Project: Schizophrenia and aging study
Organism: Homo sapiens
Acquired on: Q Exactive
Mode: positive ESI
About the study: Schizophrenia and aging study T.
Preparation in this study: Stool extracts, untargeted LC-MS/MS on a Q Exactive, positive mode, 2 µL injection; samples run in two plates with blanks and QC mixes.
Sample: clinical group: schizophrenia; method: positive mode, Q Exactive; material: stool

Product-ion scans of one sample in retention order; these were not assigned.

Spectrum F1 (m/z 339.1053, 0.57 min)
62.920 / 57; 69.057 / 47; 70.065 / 125; 72.081 / 70; 84.081 / 115; 86.096 / 71; 93.990 / 47; 97.065 / 60; 106.945 / 52; 129.102 / 80; 136.076 / 87; 137.961 / 52; 144.004 / 55; 161.842 / 58; 254.039 / 55; 336.202 / 61; 339.105 / 999

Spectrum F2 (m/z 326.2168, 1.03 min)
54.964 / 34; 67.916 / 32; 70.031 / 30; 70.065 / 89; 75.914 / 32; 84.081 / 49; 86.097 / 43; 88.076 / 87; 89.060 / 109; 98.027 / 36; 113.146 / 44; 114.091 / 88; 115.157 / 37; 169.946 / 35; 195.916 / 40; 300.881 / 41; 326.217 / 999

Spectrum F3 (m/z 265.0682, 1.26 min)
65.892 / 43; 72.045 / 65; 73.103 / 38; 84.081 / 41; 86.097 / 79; 91.889 / 84; 96.962 / 42; 120.902 / 55; 129.026 / 40; 249.949 / 60; 265.068 / 999

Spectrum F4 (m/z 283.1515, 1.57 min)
57.951 / 44; 60.920 / 40; 89.060 / 56; 99.044 / 50; 138.875 / 44; 141.830 / 43; 163.947 / 47; 164.920 / 80; 164.930 / 66; 171.798 / 47; 235.092 / 46; 283.152 / 999

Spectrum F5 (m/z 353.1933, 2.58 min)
86.060 / 35; 86.096 / 45; 89.060 / 43; 90.977 / 44; 91.887 / 52; 91.890 / 55; 116.071 / 39; 133.086 / 47; 183.088 / 26; 190.026 / 33; 246.747 / 27; 299.331 / 33; 353.193 / 999

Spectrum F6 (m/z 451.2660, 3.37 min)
59.050 / 93; 89.060 / 112; 97.958 / 73; 99.044 / 83; 107.086 / 69; 109.065 / 90; 135.081 / 113; 140.069 / 94; 154.060 / 83; 231.123 / 91; 252.215 / 77; 267.828 / 88; 333.062 / 85; 335.147 / 139; 393.987 / 113; 406.910 / 80; 432.339 / 269; 435.270 / 97; 451.267 / 999

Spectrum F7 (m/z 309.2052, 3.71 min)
83.049 / 209; 93.070 / 165; 98.984 / 149; 99.044 / 217; 99.081 / 124; 105.070 / 162; 107.086 / 175; 109.065 / 131; 109.101 / 121; 119.086 / 121; 121.102 / 127; 123.081 / 237; 125.097 / 224; 127.076 / 107; 127.112 / 152; 131.086 / 146; 133.102 / 108; 137.097 / 104; 147.117 / 126; 149.097 / 110; 153.092 / 115; 163.112 / 249; 165.091 / 114; 205.123 / 125; 209.154 / 111; 223.133 / 120; 291.196 / 240; 309.204 / 999

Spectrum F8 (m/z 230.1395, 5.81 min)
91.888 / 96; 109.101 / 67; 148.087 / 85; 163.045 / 55; 172.087 / 92; 184.889 / 61; 212.165 / 120; 224.751 / 50; 230.140 / 999

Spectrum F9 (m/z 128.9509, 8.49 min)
77.999 / 148; 84.044 / 24; 86.006 / 69; 87.004 / 999; 88.953 / 32; 96.009 / 92; 111.968 / 40; 113.964 / 586
